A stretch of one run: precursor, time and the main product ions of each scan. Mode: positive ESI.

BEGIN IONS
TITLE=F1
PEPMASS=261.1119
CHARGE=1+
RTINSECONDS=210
141.0690 3
158.0721 15
173.0955 5
174.0665 3
186.0667 4
189.0902 13
191.0697 9
201.0904 100
202.0928 8
219.1002 23
233.0812 3
END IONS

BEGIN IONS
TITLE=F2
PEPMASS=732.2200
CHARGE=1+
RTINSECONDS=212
141.0542 4
209.0437 100
210.0474 9
233.0807 6
247.0599 6
251.0535 5
251.0907 10
END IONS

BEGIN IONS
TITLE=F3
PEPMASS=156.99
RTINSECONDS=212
53.9396 6
72.9375 5
74.9379 30
78.9974 10
92.9483 9
97.0077 21
106.9920 52
110.0713 5
113.9635 4
114.9664 3
115.9640 100
125.0023 70
126.9552 10
133.9497 5
133.9743 20
144.9656 3
END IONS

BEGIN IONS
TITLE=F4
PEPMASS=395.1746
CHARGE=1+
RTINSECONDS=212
98.0965 100
182.1534 15
311.1162 52
312.1202 4
END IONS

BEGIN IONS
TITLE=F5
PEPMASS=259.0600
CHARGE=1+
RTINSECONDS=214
175.0748 6
188.0462 2
197.8904 2
203.0698 37
207.8753 9
215.9016 2
216.0415 2
225.8852 8
229.0128 12
231.0646 16
234.9521 2
244.0361 61
245.0429 16
259.0594 100
END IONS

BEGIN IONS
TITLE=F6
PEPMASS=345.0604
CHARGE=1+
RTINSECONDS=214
257.1170 3
285.0384 13
301.0338 3
313.0334 100
314.0381 13
315.0132 11
329.0288 7
330.0361 88
331.0391 9
345.0598 76
END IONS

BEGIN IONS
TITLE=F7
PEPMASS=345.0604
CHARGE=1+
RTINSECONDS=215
257.1165 5
285.0387 15
286.0432 6
312.0261 3
313.0335 100
314.0376 41
315.0127 14
315.0432 4
316.0153 4
329.0281 5
330.0362 96
331.0396 35
345.0597 67
END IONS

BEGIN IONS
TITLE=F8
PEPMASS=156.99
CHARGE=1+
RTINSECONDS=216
53.9397 7
72.9376 5
74.9380 31
78.9974 10
92.9483 10
97.0078 21
106.9921 52
110.0714 6
113.9638 5
114.9667 4
115.9641 100
125.0024 67
126.9552 10
133.9500 5
133.9745 23
END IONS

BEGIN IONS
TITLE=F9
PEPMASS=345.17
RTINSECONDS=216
285.0387 12
312.0256 3
313.0335 100
314.0383 16
315.0128 12
329.0285 5
330.0362 92
331.0395 10
END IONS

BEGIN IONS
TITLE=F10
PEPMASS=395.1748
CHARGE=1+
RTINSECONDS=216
96.0808 4
98.0966 100
99.1000 4
182.1536 15
311.1164 55
312.1201 4
END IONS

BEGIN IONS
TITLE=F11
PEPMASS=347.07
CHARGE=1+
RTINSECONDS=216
64.0432 4
258.1199 3
286.0419 13
287.0448 4
313.0323 11
314.0370 100
315.0402 31
316.0156 12
317.0184 5
330.0340 9
331.0395 95
332.0418 30
347.0654 23
END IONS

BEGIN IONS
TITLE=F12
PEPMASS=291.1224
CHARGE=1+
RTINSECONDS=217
131.0851 7
143.0852 7
159.0802 19
161.0957 7
170.0723 16
171.0800 10
187.0751 26
189.0905 14
198.0668 8
199.0751 10
204.0777 10
216.0778 25
221.1169 6
231.1012 74
232.1043 6
249.1117 100
250.1154 8
291.1223 31
END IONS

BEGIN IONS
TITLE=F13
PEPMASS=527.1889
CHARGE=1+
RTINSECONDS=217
101.1101 6
107.0497 11
167.0700 100
181.0853 28
193.0851 23
212.2315 6
217.0853 24
270.8798 5
349.3889 7
527.1857 23
END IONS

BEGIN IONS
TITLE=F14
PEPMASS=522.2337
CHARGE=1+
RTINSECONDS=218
231.1010 24
249.1131 24
291.1223 100
292.1247 9
END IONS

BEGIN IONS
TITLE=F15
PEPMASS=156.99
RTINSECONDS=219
53.9397 6
72.9375 6
74.9379 30
78.9973 9
92.9482 10
97.0077 24
106.9920 52
110.0713 5
113.9634 5
114.9659 4
115.9640 100
125.0023 74
126.9552 11
133.9498 5
133.9743 20
144.9657 3
END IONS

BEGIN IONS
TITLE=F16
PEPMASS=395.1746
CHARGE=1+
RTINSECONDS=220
98.0966 100
99.0997 4
182.1536 21
311.1164 54
312.1190 5
END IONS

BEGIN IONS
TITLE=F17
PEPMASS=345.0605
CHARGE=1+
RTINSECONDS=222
64.9451 11
199.1110 8
285.0389 11
286.0435 4
313.0336 96
314.0383 16
315.0126 14
329.0266 4
330.0364 100
331.0388 4
345.0600 74
END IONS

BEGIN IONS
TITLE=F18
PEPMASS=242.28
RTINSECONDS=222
57.0703 1
113.9638 1
131.9740 1
142.1588 13
184.2057 3
186.2215 7
190.8724 1
208.8834 8
209.8837 1
213.8888 2
218.8675 1
226.8943 1
231.8991 2
236.8777 3
242.2837 100
END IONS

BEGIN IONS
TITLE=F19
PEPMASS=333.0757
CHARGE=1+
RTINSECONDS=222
115.0543 4
144.0567 10
163.0388 38
165.0548 4
171.0437 100
174.0307 59
213.0796 4
259.0761 3
287.0684 15
305.0786 3
315.0646 39
316.0693 3
333.0735 4
END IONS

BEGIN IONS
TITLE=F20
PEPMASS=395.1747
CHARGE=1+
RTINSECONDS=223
98.0965 100
99.0998 5
182.1529 15
311.1163 50
END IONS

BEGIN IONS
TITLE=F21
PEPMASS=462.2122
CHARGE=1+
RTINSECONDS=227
137.0594 14
151.0751 8
163.0748 5
189.0907 8
201.0907 69
202.0941 7
219.1014 38
261.1118 100
262.1154 8
END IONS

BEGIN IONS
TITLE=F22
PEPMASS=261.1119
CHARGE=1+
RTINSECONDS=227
131.0855 5
141.0696 11
157.0645 5
159.0803 10
169.0645 10
170.0722 6
174.0673 9
175.0751 3
186.0672 14
187.0746 4
189.0907 46
190.0938 4
191.1064 4
201.0907 100
202.0940 8
219.1012 63
220.1043 6
261.1112 11
END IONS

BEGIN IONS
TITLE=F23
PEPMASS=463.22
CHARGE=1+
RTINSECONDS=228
114.0913 3
137.0596 18
151.0750 9
163.0750 8
189.0908 6
201.0906 81
202.0939 18
219.1012 44
220.1043 10
261.1117 100
262.1147 32
END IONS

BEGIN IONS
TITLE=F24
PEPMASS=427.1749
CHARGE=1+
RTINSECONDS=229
295.0963 4
309.1113 4
310.1192 88
311.1228 12
321.1115 7
323.1256 5
336.1346 14
337.1410 4
339.1217 4
353.1377 7
381.1321 21
396.1560 100
397.1614 13
END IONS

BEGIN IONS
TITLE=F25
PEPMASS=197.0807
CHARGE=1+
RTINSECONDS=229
165.0543 100
166.0576 22
197.0804 3
END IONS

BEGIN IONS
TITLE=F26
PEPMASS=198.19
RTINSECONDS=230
165.0543 100
166.0576 31
END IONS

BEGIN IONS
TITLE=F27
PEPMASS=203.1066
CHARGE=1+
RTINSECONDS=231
69.0340 6
84.9601 4
97.0649 3
107.0492 9
119.0854 5
123.0440 4
133.1011 3
142.0774 4
147.1165 6
157.1009 11
160.0882 6
161.0956 5
174.0673 10
175.0753 9
175.1115 25
185.0957 8
188.0830 21
203.1063 100
END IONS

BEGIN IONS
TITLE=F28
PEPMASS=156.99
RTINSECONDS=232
53.9397 5
72.9377 4
74.9380 31
78.9974 9
92.9484 9
97.0078 19
102.0915 7
106.9921 47
110.0714 5
113.9636 4
114.9658 4
115.9641 100
125.0024 60
126.9553 8
133.9501 4
133.9744 22
144.9658 3
END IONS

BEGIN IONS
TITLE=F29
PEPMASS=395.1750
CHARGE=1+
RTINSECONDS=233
98.0966 100
182.1535 15
311.1165 55
312.1171 4
END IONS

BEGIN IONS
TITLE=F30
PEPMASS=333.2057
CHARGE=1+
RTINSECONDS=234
65.9846 5
111.0807 5
147.0798 5
160.0879 5
163.0750 11
173.0961 8
188.1196 18
197.0964 19
201.1275 5
213.1276 8
214.1349 8
267.1738 72
268.1773 8
282.1976 9
285.1852 24
300.2076 100
301.2108 11
333.2032 12
END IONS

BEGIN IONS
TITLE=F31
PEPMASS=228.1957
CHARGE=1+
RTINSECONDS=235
55.0549 16
67.0548 30
69.0704 21
81.0703 38
83.0859 39
93.0698 10
95.0858 100
97.0649 5
97.1015 21
107.0856 7
109.1012 59
111.0804 6
119.0856 11
123.1169 7
133.1007 10
137.0956 6
175.1479 21
212.0651 16
END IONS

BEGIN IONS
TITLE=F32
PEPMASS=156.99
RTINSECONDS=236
53.9397 5
57.0705 4
72.9377 5
74.9380 30
78.9974 9
92.9484 10
97.0078 19
102.0915 16
106.9921 46
110.0716 4
113.9638 4
114.9654 4
115.9641 100
125.0025 58
126.9552 8
133.9745 21
END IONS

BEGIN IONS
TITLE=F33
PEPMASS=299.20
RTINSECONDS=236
95.0858 27
147.0801 84
161.0960 38
173.0960 66
175.1115 22
185.0956 47
187.1116 49
197.0959 100
199.1114 68
201.1270 23
211.1114 73
213.1269 39
225.1271 50
239.1427 80
241.1574 45
267.1741 65
281.1891 63
299.1992 68
END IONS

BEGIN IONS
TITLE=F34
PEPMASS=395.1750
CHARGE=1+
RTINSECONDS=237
98.0967 100
182.1534 17
311.1166 51
312.1196 4
END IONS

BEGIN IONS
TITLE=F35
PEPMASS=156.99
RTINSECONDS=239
53.9397 5
72.9375 4
74.9380 30
78.9973 7
92.9483 10
97.0078 17
102.0916 4
106.9920 43
110.0712 4
113.9636 4
115.9640 100
125.0024 58
126.9553 6
133.9504 3
133.9743 20
END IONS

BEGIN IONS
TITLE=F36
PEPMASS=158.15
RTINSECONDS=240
55.9350 59
72.9375 9
76.9333 8
78.9974 14
88.9687 10
90.9479 13
97.0078 30
102.0914 12
106.9920 74
107.9505 11
114.9715 9
117.9595 24
125.0024 100
128.9506 71
135.9451 35
146.9610 27
153.9556 16
158.1536 28
END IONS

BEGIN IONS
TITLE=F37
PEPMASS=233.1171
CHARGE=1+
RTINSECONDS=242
91.0546 7
95.0857 25
105.0700 10
117.0698 10
124.0393 7
143.0849 7
145.1010 53
155.0854 10
158.0724 18
159.1166 9
173.0959 100
173.1322 18
174.0990 6
187.1109 6
201.0908 44
215.1424 7
216.0481 8
233.1168 10
END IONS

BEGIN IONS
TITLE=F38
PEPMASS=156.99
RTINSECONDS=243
53.9397 5
72.9376 4
74.9380 30
78.9974 9
92.9484 10
97.0078 17
106.9920 46
110.0713 5
113.9637 5
114.9653 3
115.9640 100
125.0024 59
126.9552 8
133.9498 4
133.9744 20
END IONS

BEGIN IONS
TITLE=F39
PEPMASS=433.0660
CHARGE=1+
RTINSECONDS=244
63.9626 27
220.0341 4
301.0711 7
328.0106 9
359.0287 100
360.0308 9
433.0646 23
END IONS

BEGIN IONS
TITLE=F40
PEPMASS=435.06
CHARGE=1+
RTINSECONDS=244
63.9154 68
63.9192 34
105.0696 7
173.9634 7
193.9153 7
224.2045 7
360.0327 32
361.0266 100
435.0609 12
END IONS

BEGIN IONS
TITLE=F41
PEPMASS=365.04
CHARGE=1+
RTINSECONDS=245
63.9633 5
63.9671 5
286.0833 8
289.0252 5
290.0333 4
291.0046 4
305.0196 4
306.0285 100
307.0314 8
321.0518 19
333.0158 40
334.0198 3
END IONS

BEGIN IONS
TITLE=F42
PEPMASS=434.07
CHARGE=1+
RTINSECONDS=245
220.0336 11
301.0707 14
328.0105 14
358.9870 3
359.0289 100
360.0316 40
361.0265 44
434.0690 10
END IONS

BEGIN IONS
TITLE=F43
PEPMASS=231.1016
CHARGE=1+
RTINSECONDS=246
143.0853 5
157.1008 8
167.0853 5
170.0723 17
171.0802 100
172.0841 10
185.0959 85
186.0994 8
189.0907 27
203.9378 3
208.9436 4
213.0907 7
226.9535 5
231.1011 12
END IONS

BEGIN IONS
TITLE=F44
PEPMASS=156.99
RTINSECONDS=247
53.9397 5
72.9376 4
74.9380 31
78.9974 8
92.9483 10
97.0078 16
106.9921 43
110.0713 4
113.9638 4
115.9641 100
125.0025 55
126.9553 6
133.9502 3
133.9745 22
END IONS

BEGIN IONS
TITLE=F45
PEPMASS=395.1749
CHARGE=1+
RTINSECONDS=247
64.0384 17
98.0966 100
182.1535 18
311.1166 60
312.1190 4
END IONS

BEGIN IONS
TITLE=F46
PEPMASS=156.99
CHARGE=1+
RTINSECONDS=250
53.9397 4
72.9376 4
74.9380 29
78.9974 8
92.9484 10
97.0078 17
106.9921 42
110.0713 4
113.9635 4
115.9641 100
125.0024 54
126.9554 6
133.9499 3
133.9744 19
END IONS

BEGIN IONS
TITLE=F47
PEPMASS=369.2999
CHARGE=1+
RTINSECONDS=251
55.0550 22
57.0705 78
67.0547 71
69.0704 42
71.0860 46
79.0546 20
81.0703 100
83.0858 27
93.0702 53
95.0857 86
97.1015 25
107.0857 35
109.1013 48
121.1011 55
133.1010 22
135.1169 42
149.1322 22
333.2787 20
END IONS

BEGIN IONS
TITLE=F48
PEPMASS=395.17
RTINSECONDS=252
98.0967 100
99.0999 3
182.1538 15
311.1168 57
312.1182 4
END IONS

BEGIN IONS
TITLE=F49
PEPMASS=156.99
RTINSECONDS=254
53.9397 3
72.9376 4
74.9380 33
78.9974 6
92.9483 11
97.0078 14
106.9921 35
110.0713 4
113.9638 4
115.9641 100
125.0024 43
126.9555 5
133.9500 3
133.9744 19
END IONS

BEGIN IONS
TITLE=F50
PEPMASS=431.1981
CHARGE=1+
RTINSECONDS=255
195.0914 10
220.0868 100
221.0903 8
237.1132 25
313.1445 52
314.1478 7
431.1977 84
END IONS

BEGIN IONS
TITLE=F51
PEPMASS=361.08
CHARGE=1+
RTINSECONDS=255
286.0419 6
300.0585 7
301.0645 5
302.0369 5
314.0377 17
315.0409 5
316.0521 5
327.0453 5
328.0561 6
329.0612 53
330.0320 20
330.0646 14
331.0341 7
344.0498 13
345.0559 100
346.0581 33
361.0816 26
END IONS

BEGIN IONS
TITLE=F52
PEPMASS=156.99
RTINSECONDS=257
53.9398 5
72.9377 4
74.9381 30
78.9975 6
92.9485 10
97.0079 16
106.9922 39
110.0713 3
113.9638 4
115.9642 100
125.0026 49
126.9555 6
133.9746 20
END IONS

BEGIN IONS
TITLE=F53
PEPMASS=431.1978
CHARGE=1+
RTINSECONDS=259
71.0861 4
88.0824 4
121.1012 3
165.0910 6
195.0917 11
220.0867 100
221.0903 6
237.1129 19
302.8981 3
313.1445 45
314.1476 13
328.7310 3
431.1969 96
END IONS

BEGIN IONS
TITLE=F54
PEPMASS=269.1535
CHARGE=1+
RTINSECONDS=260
69.0704 5
171.0801 100
172.0836 5
183.0805 21
185.0957 24
199.1113 6
211.1104 4
213.0908 5
221.9978 5
225.1270 6
227.1434 7
251.1417 4
269.1529 6
END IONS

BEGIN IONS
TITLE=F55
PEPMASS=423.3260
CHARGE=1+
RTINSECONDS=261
81.0703 40
95.0858 48
105.0700 39
107.0857 49
109.1013 42
119.0855 60
121.1013 43
133.1010 43
135.1167 39
147.1167 66
159.1167 45
161.1322 100
173.1323 58
175.1480 31
177.1269 31
185.1318 28
191.1427 35
423.3239 42
END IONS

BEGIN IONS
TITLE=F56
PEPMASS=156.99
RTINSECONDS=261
53.9397 4
72.9377 4
74.9380 31
78.9975 7
92.9484 10
97.0079 15
106.9921 36
110.0714 4
113.9638 3
115.9641 100
125.0025 49
126.9553 5
133.9745 20
END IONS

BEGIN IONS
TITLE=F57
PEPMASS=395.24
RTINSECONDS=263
98.0966 100
99.1000 4
182.1535 17
235.1301 4
311.1167 56
312.1195 4
335.2191 4
END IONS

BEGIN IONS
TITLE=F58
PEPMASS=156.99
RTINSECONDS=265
53.9397 4
72.9376 4
74.9380 30
78.9974 7
92.9484 11
97.0078 15
106.9921 37
110.0714 3
113.9637 4
115.9641 100
125.0024 48
126.9552 5
133.9745 21
END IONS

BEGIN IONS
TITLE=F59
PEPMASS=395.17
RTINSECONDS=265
98.0967 100
182.1538 17
311.1169 55
312.1200 5
395.1721 4
END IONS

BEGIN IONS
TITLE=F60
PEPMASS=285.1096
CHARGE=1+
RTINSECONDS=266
61.9899 4
96.9352 4
116.9720 8
197.0960 4
201.0546 7
233.8986 29
238.8776 6
240.2321 15
256.8926 3
285.1089 100
END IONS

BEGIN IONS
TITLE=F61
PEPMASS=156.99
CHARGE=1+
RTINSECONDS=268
72.9375 3
74.9380 29
78.9974 6
92.9483 9
97.0078 12
106.9920 30
110.0714 4
113.9638 3
115.9641 100
125.0024 41
126.9554 4
133.9744 21
END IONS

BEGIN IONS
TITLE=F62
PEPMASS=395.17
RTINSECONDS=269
98.0966 100
182.1539 16
294.0900 4
311.1165 54
335.2180 4
END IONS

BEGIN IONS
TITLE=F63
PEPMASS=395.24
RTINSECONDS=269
64.0096 4
64.0133 9
98.0966 100
182.1534 17
311.1167 51
312.1202 5
365.0605 3
395.2375 4
END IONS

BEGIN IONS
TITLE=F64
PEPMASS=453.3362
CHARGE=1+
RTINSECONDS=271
95.0858 60
107.0858 64
109.1014 49
119.0855 70
121.1013 52
133.1010 58
145.1012 40
147.1166 31
159.1167 50
161.1322 36
173.1324 32
175.1477 31
187.1478 63
189.1635 83
201.1634 100
203.1788 31
213.1638 36
215.1792 40
END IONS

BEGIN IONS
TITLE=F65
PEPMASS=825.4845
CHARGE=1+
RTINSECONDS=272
296.1600 2
393.2138 3
472.2925 4
500.2836 3
518.2965 11
520.3098 2
571.3220 3
573.3379 4
601.3297 2
619.3887 3
627.3868 11
628.3968 2
698.4214 10
742.4463 12
743.4537 2
797.4930 34
798.4965 9
825.4843 100
END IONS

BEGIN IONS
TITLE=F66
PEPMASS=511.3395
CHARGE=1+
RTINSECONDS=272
120.1600 1
401.7258 1
467.3498 42
468.3531 7
511.3391 100
END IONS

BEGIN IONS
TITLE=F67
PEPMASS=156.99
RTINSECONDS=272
72.9376 3
74.9380 30
78.9975 5
92.9484 10
97.0079 12
106.9922 31
115.9642 100
125.0025 39
126.9554 4
133.9746 19
END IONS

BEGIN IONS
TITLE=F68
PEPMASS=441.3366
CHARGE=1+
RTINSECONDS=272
81.0704 43
95.0859 93
107.0857 100
109.1013 63
119.0854 49
121.1012 93
123.1168 50
133.1013 54
135.1168 50
147.1166 77
149.1322 43
159.1168 38
161.1322 63
163.1478 35
173.1324 46
175.1481 68
179.1428 36
405.3145 35
END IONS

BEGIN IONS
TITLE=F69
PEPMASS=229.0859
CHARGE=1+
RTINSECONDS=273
141.0698 3
153.0697 7
155.0854 22
159.0805 4
165.0697 14
168.0565 7
169.0646 73
170.0681 9
183.0803 100
184.0837 10
187.0752 30
END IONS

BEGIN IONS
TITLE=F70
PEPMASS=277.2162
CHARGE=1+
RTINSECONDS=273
55.0549 29
64.0732 29
67.0548 47
69.0703 41
79.0546 51
81.0703 69
83.0858 29
93.0701 100
95.0858 66
107.0857 77
109.1012 31
111.0805 41
121.1012 81
133.1012 34
135.1165 64
147.1168 31
149.1323 39
277.2155 36
END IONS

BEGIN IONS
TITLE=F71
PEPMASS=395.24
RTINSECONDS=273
98.0967 100
99.1001 3
182.1539 15
195.0989 4
311.1169 49
312.1185 4
335.2167 5
395.2420 9
END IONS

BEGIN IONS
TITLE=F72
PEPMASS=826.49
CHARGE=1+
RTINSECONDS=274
64.0721 28
64.0759 5
409.2375 4
518.2953 20
519.2979 5
573.3338 4
574.3363 4
585.3691 6
618.3530 11
619.3558 8
631.3800 37
632.3807 21
686.4186 10
687.4241 5
698.4138 13
797.4915 27
798.4898 24
826.4865 100
END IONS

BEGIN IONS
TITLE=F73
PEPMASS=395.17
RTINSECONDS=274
57.0706 3
98.0967 100
99.1002 4
182.1534 17
311.1166 53
312.1187 5
335.2184 5
END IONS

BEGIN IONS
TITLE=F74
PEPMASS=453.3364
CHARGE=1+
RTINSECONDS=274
64.0870 56
81.0703 46
95.0857 86
107.0857 59
109.1014 44
119.0854 66
121.1011 61
133.1012 47
145.1012 46
159.1165 63
161.1321 40
175.1479 37
187.1478 61
189.1636 82
201.1635 100
213.1633 40
215.1789 50
219.1742 38
END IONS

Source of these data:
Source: Euphorbiaceae
MS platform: Q-Exactive Plus
Preparation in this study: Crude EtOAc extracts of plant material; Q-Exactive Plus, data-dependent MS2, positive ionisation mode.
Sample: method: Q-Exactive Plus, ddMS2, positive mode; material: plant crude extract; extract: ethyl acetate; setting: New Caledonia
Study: New Caledonian Euphorbiaceae part1
